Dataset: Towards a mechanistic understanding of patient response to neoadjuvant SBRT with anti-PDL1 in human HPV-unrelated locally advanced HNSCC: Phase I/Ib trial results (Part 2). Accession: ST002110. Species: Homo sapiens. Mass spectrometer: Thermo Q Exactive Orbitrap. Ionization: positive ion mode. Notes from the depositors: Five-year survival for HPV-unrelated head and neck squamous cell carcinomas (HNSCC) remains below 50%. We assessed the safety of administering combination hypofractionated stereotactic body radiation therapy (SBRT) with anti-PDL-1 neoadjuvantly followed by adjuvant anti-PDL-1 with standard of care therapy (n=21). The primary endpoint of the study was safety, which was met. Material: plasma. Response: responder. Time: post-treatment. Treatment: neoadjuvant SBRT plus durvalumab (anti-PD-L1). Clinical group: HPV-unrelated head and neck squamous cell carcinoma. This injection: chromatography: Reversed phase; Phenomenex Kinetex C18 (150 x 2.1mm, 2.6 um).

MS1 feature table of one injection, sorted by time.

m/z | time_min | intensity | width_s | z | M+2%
120.025 | 2.85 | 5.9e3 | 10 | - | -
121.023 | 2.85 | 2.8e3 | 8 | - | -
91.504 | 2.85 | 2.7e3 | 11 | - | -
850.554 | 2.85 | 2.4e3 | 8 | - | -
186.986 | 2.85 | 2.3e3 | 10 | - | -
745.592 | 2.85 | 2.0e3 | 4 | - | -
753.054 | 2.85 | 1.9e3 | 9 | - | -
87.092 | 2.85 | 1.9e3 | 7 | - | -
111.020 | 2.86 | 1.0e5 | 45 | - | -
112.018 | 2.86 | 3.9e4 | 9 | - | -
208.015 | 2.86 | 1.6e4 | 40 | - | -
102.066 | 2.86 | 1.2e4 | 16 | - | -
156.991 | 2.86 | 1.1e4 | 36 | - | -
175.954 | 2.86 | 9.0e3 | 39 | - | -
256.263 | 2.86 | 6.4e3 | 2 | - | -
219.976 | 2.86 | 6.1e3 | 17 | - | -
79.990 | 2.86 | 5.4e3 | 7 | - | -
100.011 | 2.86 | 3.5e3 | 24 | - | -
794.060 | 2.86 | 3.4e3 | 6 | - | -
751.572 | 2.86 | 2.7e3 | 9 | - | -
838.623 | 2.86 | 2.3e3 | 5 | - | -
134.530 | 2.86 | 2.0e3 | 6 | - | -
184.985 | 2.87 | 4.3e4 | 77 | - | -
223.988 | 2.87 | 3.3e4 | 37 | - | -
176.952 | 2.87 | 5.6e3 | 11 | - | -
502.290 | 2.87 | 4.6e3 | 8 | - | -
732.608 | 2.87 | 4.2e3 | 22 | - | -
141.994 | 2.87 | 1.9e3 | 11 | - | -
84.057 | 2.88 | 8.7e3 | 3 | - | -
234.991 | 2.88 | 1.7e3 | 4 | - | -
226.216 | 2.88 | 1.6e3 | 6 | - | -
142.987 | 2.88 | 1.1e3 | 3 | - | -
221.994 | 2.88 | 3.4e3 | 12 | - | -
172.152 | 2.88 | 1.9e3 | 9 | - | -
326.378 | 2.89 | 1.8e3 | 11 | - | -
192.967 | 2.89 | 1.5e3 | 5 | - | -
282.279 | 2.90 | 9.5e3 | 2 | - | -
567.325 | 2.90 | 8.8e3 | 6 | - | -
155.154 | 2.90 | 3.7e3 | 8 | - | -
790.621 | 2.90 | 3.3e3 | 16 | - | -
81.045 | 2.91 | 7.6e4 | 2 | - | -
140.082 | 2.91 | 5.2e4 | 2 | - | -
110.071 | 2.91 | 6.2e3 | 3 | - | -
120.055 | 2.91 | 4.9e3 | 3 | - | -
132.055 | 2.91 | 3.1e3 | 8 | - | -
214.180 | 2.91 | 1.5e3 | 7 | - | -
90.091 | 2.91 | 1.5e3 | 7 | - | -
182.018 | 2.92 | 3.1e3 | 33 | - | -
819.572 | 2.92 | 2.2e3 | 10 | - | -
422.263 | 2.92 | 1.6e3 | 5 | - | -
544.339 | 2.93 | 9.7e4 | 6 | 1 | 7
520.339 | 2.93 | 8.4e4 | 7 | 1 | 4
566.321 | 2.93 | 2.7e4 | 5 | - | -
268.263 | 2.93 | 8.9e3 | 2 | - | -
797.528 | 2.93 | 3.6e3 | 6 | - | -
112.896 | 2.93 | 3.6e3 | 10 | - | -
408.248 | 2.93 | 3.2e3 | 6 | - | -
228.958 | 2.93 | 3.0e3 | 13 | - | -
368.425 | 2.93 | 2.8e3 | 14 | - | -
864.523 | 2.93 | 2.7e3 | 4 | - | -
407.748 | 2.93 | 2.6e3 | 9 | - | -
728.558 | 2.93 | 2.4e3 | 20 | - | -
841.527 | 2.93 | 2.3e3 | 6 | - | -
227.960 | 2.93 | 1.8e3 | 6 | - | -
767.067 | 2.93 | 1.8e3 | 3 | - | -
333.334 | 2.94 | 1.4e3 | 5 | - | -
542.321 | 2.94 | 2.1e4 | 7 | 1 | -
795.572 | 2.94 | 9.2e3 | 14 | - | -
809.083 | 2.94 | 3.5e3 | 12 | - | -
858.596 | 2.94 | 3.5e3 | 25 | - | -
824.553 | 2.94 | 3.2e3 | 11 | 1 | -
820.620 | 2.94 | 3.1e3 | 22 | - | -
821.084 | 2.94 | 2.4e3 | 4 | - | -
184.069 | 2.94 | 2.4e3 | 5 | - | -
230.005 | 2.94 | 2.3e3 | 17 | - | -
798.598 | 2.94 | 1.9e3 | 4 | - | -
582.295 | 2.94 | 1.9e3 | 4 | - | -
747.571 | 2.94 | 1.9e3 | 4 | - | -
284.910 | 2.94 | 1.5e3 | 6 | - | -
84.064 | 2.95 | 7.3e4 | 16 | - | -
832.582 | 2.95 | 2.9e4 | 33 | 1 | -
179.093 | 2.95 | 1.6e4 | 9 | - | -
794.605 | 2.95 | 1.2e4 | 13 | - | -
731.605 | 2.95 | 8.7e3 | 26 | - | -
770.061 | 2.95 | 3.9e3 | 10 | - | -
199.180 | 2.95 | 3.2e3 | 7 | - | -
438.297 | 2.95 | 2.8e3 | 6 | - | -
512.334 | 2.95 | 2.7e3 | 7 | - | -
880.476 | 2.95 | 2.7e3 | 12 | - | -
336.326 | 2.95 | 2.5e3 | 5 | - | -
848.555 | 2.95 | 2.3e3 | 4 | - | -
114.066 | 2.95 | 2.1e3 | 6 | - | -
112.112 | 2.95 | 1.7e3 | 4 | - | -
81.045 | 2.96 | 8.4e4 | 2 | - | -
100.063 | 2.96 | 2.5e4 | 5 | - | -
98.071 | 2.96 | 1.6e4 | 4 | - | -
85.040 | 2.96 | 1.4e4 | 5 | - | -
122.071 | 2.96 | 1.4e4 | 4 | - | -
124.050 | 2.96 | 9.3e3 | 8 | - | -
226.180 | 2.96 | 5.6e3 | 5 | - | -
